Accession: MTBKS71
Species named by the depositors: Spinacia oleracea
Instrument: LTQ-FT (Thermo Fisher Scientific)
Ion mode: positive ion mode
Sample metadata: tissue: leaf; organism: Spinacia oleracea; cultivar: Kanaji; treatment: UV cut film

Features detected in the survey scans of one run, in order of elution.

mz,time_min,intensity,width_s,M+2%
613.468,54.10,6.7e3,26,-
1150.570,54.13,1.6e4,34,95
876.622,54.13,1.4e4,28,-
615.491,54.13,1.2e4,24,-
654.511,54.13,8.2e3,24,-
614.256,54.17,8.0e3,16,-
552.831,54.17,7.6e3,12,-
807.584,54.20,1.6e4,32,-
691.037,54.20,8.6e3,10,-
789.749,54.20,7.1e3,8,-
845.592,54.23,1.7e4,34,-
794.571,54.23,1.6e4,36,-
789.759,54.23,7.2e3,16,-
614.227,54.30,1.0e4,15,-
552.806,54.30,8.8e3,19,-
1146.758,54.30,7.6e3,51,-
311.995,54.30,7.1e3,43,-
691.018,54.37,9.7e3,15,-
789.732,54.37,8.0e3,27,-
236.184,54.40,2.2e4,31,-
308.001,54.40,2.2e4,43,-
928.593,54.40,1.5e4,33,-
993.630,54.44,1.4e4,23,23
1258.671,54.44,1.0e4,35,-
691.000,54.44,7.2e3,23,-
236.184,54.47,1.9e4,17,-
1010.646,54.51,1.0e4,27,26
1284.594,54.51,1.0e4,29,-
909.560,54.54,9.3e3,23,-
979.613,54.54,8.2e3,29,-
931.543,54.58,2.6e4,39,16
940.602,54.58,1.3e4,33,-
1286.591,54.58,1.1e4,29,49
1143.734,54.58,8.3e3,27,31
1259.675,54.58,7.5e3,41,-
996.629,54.62,1.5e4,27,25
552.832,54.62,8.3e3,19,-
947.516,54.65,9.8e3,41,21
1264.694,54.68,1.3e4,33,-
1285.598,54.68,7.6e3,31,-
941.605,54.68,6.9e3,35,-
690.998,54.72,8.7e3,10,-
1254.540,54.85,8.1e3,15,-
691.051,54.89,1.0e4,19,-
552.847,54.89,8.3e3,6,-
502.585,54.89,6.6e3,18,-
308.001,54.95,2.4e4,15,-
561.838,54.95,1.4e4,57,-
1253.536,54.95,1.2e4,15,-
1124.626,54.95,1.2e4,42,-
1382.012,55.04,2.1e4,10,-
1105.624,55.04,2.1e4,10,-
502.569,55.04,1.7e4,10,-
460.689,55.04,1.7e4,8,-
425.255,55.04,1.5e4,7,-
608.272,55.04,1.4e4,9,-
368.553,55.04,1.3e4,8,-
378.030,55.04,1.2e4,7,-
826.410,55.04,1.1e4,5,-
368.559,55.04,9.6e3,11,-
269.800,55.04,9.3e3,11,-
359.739,55.04,8.9e3,12,-
325.196,55.04,7.0e3,12,-
345.525,55.04,7.0e3,10,-
203.098,55.06,2.4e4,8,-
502.562,55.06,2.1e4,6,-
1105.598,55.06,2.0e4,11,-
921.340,55.06,2.0e4,5,-
394.872,55.06,1.9e4,6,-
1080.223,55.06,1.9e4,12,-
394.877,55.06,1.7e4,6,-
425.245,55.06,1.7e4,11,-
460.683,55.06,1.7e4,6,-
1381.986,55.06,1.6e4,15,-
540.601,55.06,1.6e4,8,-
615.406,55.06,1.6e4,13,-
425.248,55.06,1.5e4,6,-
368.547,55.06,1.4e4,6,-
1114.558,55.06,1.4e4,11,-
425.239,55.06,1.3e4,13,-
570.326,55.06,1.2e4,12,-
539.601,55.06,1.2e4,8,-
394.866,55.06,1.2e4,19,-
270.143,55.06,1.0e4,17,-
270.310,55.06,1.0e4,8,-
834.405,55.06,9.9e3,8,-
810.361,55.06,9.9e3,17,-
368.542,55.06,9.6e3,8,-
460.675,55.06,8.6e3,15,-
843.457,55.06,8.2e3,8,-
359.728,55.06,8.2e3,10,-
539.571,55.06,8.0e3,13,-
1097.702,55.06,7.8e3,8,-
382.030,55.06,7.3e3,6,-
269.804,55.06,7.3e3,11,-
345.515,55.06,7.3e3,10,-
359.735,55.06,7.0e3,17,-
539.589,55.06,6.9e3,15,-
269.797,55.06,6.8e3,11,-
691.040,55.09,2.4e4,11,-
